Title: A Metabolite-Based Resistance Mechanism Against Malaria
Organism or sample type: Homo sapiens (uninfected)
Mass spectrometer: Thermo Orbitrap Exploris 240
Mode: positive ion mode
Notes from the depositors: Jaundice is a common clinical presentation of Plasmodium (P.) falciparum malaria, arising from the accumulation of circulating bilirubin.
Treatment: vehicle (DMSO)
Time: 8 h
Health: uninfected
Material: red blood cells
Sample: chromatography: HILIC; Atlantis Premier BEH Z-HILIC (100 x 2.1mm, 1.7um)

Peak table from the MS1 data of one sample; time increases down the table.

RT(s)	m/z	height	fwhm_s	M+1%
161	195.122	4.6e5	74	-
161	158.154	1.5e5	17	-
161	277.104	8.7e4	17	-
161	160.024	5.9e4	16	-
162	137.050	1.7e5	11	-
162	183.107	1.0e5	18	-
163	338.136	6.7e4	18	-
164	196.983	7.1e4	20	-
164	118.061	6.2e4	15	-
165	160.114	9.0e4	10	-
166	94.065	5.4e5	12	8
166	337.132	4.7e5	16	-
166	192.105	5.8e4	19	-
167	226.100	3.4e5	17	-
171	651.144	1.1e5	18	-
172	172.133	2.5e5	72	-
173	61.039	4.1e5	10	6
173	88.075	1.9e5	76	-
173	214.118	9.2e4	17	-
174	163.123	1.2e5	19	-
174	375.321	1.2e5	49	-
175	184.985	3.3e5	17	-
177	200.085	4.3e5	12	10
178	194.117	2.0e5	14	-
178	167.092	1.1e5	22	-
180	76.039	2.5e5	86	-
180	172.133	2.4e5	12	-
182	862.311	9.4e4	14	-
183	111.091	2.9e5	17	-
183	246.187	7.9e4	18	-
184	276.180	1.8e5	20	15
184	218.130	1.4e5	12	-
184	61.786	5.9e4	17	-
185	76.039	2.2e5	26	-
185	248.141	2.0e5	15	-
185	285.099	1.3e5	16	-
185	493.280	7.8e4	11	-
185	261.123	5.5e4	17	-
186	247.152	2.3e5	16	-
186	247.136	1.9e5	17	-
186	247.131	7.3e4	7	-
186	863.315	6.3e4	14	-
186	98.071	5.5e4	120	-
187	305.197	2.5e5	16	18
187	269.126	2.0e5	16	-
187	174.149	7.6e4	21	-
187	291.181	6.9e4	12	23
188	245.128	2.3e5	16	-
188	201.138	1.8e5	17	13
188	102.127	1.7e5	44	9
188	240.102	9.3e4	21	21
189	184.985	3.7e5	16	-
189	190.107	1.5e5	9	-
189	301.094	6.4e4	29	-
190	285.120	1.1e5	26	21
191	61.048	1.8e5	13	-
191	218.147	1.2e5	20	27
191	218.126	6.5e4	12	-
191	85.028	5.9e4	20	-
192	219.136	1.5e5	21	-
195	83.060	2.7e5	7	-
196	218.132	2.7e5	16	-
196	172.133	2.4e5	12	-
196	194.117	1.9e5	10	-
196	88.075	1.7e5	117	-
196	185.128	9.6e4	18	-
199	708.510	1.0e5	51	55
200	83.060	2.5e5	15	-
200	69.045	6.0e4	27	-
202	60.081	3.9e5	16	-
203	218.133	2.4e5	6	-
203	61.084	7.9e4	15	-
206	191.110	9.6e4	22	-
206	279.133	8.7e4	24	-
210	218.133	8.8e4	4	-
210	224.164	8.3e4	18	-
211	76.039	2.2e5	6	-
211	104.121	5.7e4	5	-
213	184.985	3.5e5	21	-
214	194.117	1.2e5	13	-
217	104.101	2.0e5	7	-
217	104.091	8.4e4	9	-
217	104.095	7.0e4	21	-
218	61.048	1.8e5	33	-
218	104.099	8.4e4	11	-
219	104.092	1.1e5	7	-
219	104.096	7.7e4	18	-
219	104.135	6.6e4	8	-
220	147.117	2.0e5	27	-
221	105.104	3.8e5	17	9
221	130.097	5.6e4	19	-
222	79.021	3.9e5	66	-
222	184.108	7.4e4	20	-
223	284.206	1.5e5	24	-
224	207.206	7.3e4	13	-
225	104.092	1.3e5	7	-
225	106.113	1.3e5	19	-
225	276.101	9.8e4	25	-
226	104.113	1.3e5	6	-
226	237.046	8.5e4	69	-
227	104.121	1.0e5	8	-
229	160.133	1.5e5	4	-
231	104.109	3.1e5	11	-
231	104.110	2.9e5	9	-
231	214.143	1.2e5	20	-
233	130.159	2.4e5	51	-
234	198.149	6.9e4	96	-
235	194.117	1.7e5	13	-
235	292.096	6.7e4	18	-
237	160.135	2.2e5	4	-
237	160.138	7.3e4	28	-
238	83.060	2.6e5	46	-
239	76.075	5.6e5	3	-
239	281.149	8.5e4	24	-
240	184.985	3.2e5	16	-
240	162.137	7.3e4	29	-
240	243.183	7.2e4	32	34
241	101.059	1.8e5	35	-
241	187.152	8.6e4	41	-
241	174.148	6.2e4	30	-
242	75.100	8.8e4	65	-
242	75.055	8.3e4	16	-
244	206.121	1.0e5	26	-
244	161.130	5.8e4	31	-
245	160.137	1.0e5	36	-
250	291.070	1.3e5	21	-
250	152.147	8.4e4	15	-
250	287.154	8.0e4	56	-
251	269.088	2.8e5	19	14
251	307.043	1.0e5	21	16
251	152.118	1.0e5	35	-
252	194.117	1.8e5	13	-
252	393.338	1.2e5	18	-
253	137.046	3.2e5	23	-
253	375.321	1.7e5	24	22
253	651.144	7.6e4	14	44
254	374.301	1.9e5	49	21
254	102.127	1.7e5	78	-
254	203.971	5.6e4	11	-
255	273.138	1.4e5	59	22
255	201.975	1.4e5	12	-
255	259.123	6.7e4	49	-
256	76.074	8.2e4	7	-
258	76.077	5.9e4	14	-
260	90.091	4.3e5	6	-
263	160.129	5.9e4	7	-
265	160.129	6.1e4	8	-
268	130.159	2.3e5	80	-
270	184.985	3.9e5	32	-
270	365.127	1.3e5	48	24
271	195.122	4.7e5	94	-
271	194.117	2.0e5	19	-
271	260.124	1.2e5	19	-
271	184.108	9.8e4	18	-
273	111.091	3.1e5	82	-
275	172.133	2.3e5	56	-
278	194.117	1.9e5	5	-
279	104.107	3.0e5	17	-
279	171.149	2.8e5	39	-
281	172.133	2.5e5	6	-
281	247.094	6.5e4	18	-
282	205.120	1.5e5	6	-
282	707.490	9.4e4	74	51
282	382.179	6.2e4	17	28
283	83.060	2.6e5	43	-
283	90.091	2.2e5	7	-
284	246.090	4.4e5	23	-
284	139.119	4.0e5	5	-
284	188.128	1.4e5	70	-
287	194.117	1.6e5	34	-
287	166.081	1.1e5	17	-
287	172.101	6.0e4	17	-
288	120.102	1.4e5	43	-
288	782.257	1.4e5	16	-
288	166.081	8.0e4	10	-
288	190.143	6.3e4	17	-
289	302.116	3.0e5	17	15
289	76.039	2.5e5	104	-
289	281.149	2.4e5	15	15
289	191.016	5.7e4	11	-
290	198.160	6.3e4	43	-
291	85.028	1.8e5	31	-
291	204.083	1.3e5	13	-
291	103.054	5.6e4	18	-
292	152.056	4.8e5	14	-
292	107.089	7.5e4	20	-
292	155.106	6.6e4	8	-
292	260.106	6.3e4	17	-
292	542.206	5.9e4	26	-
293	204.200	7.8e4	7	-
293	558.201	7.3e4	11	-
294	781.254	2.9e5	17	-
294	170.117	1.6e5	55	-
294	787.274	1.2e5	17	57
294	663.452	1.2e5	4	-
294	196.094	9.9e4	16	-
294	131.049	9.1e4	17	-
294	167.083	7.8e4	15	-
294	681.482	7.4e4	27	-
294	192.011	7.3e4	14	-
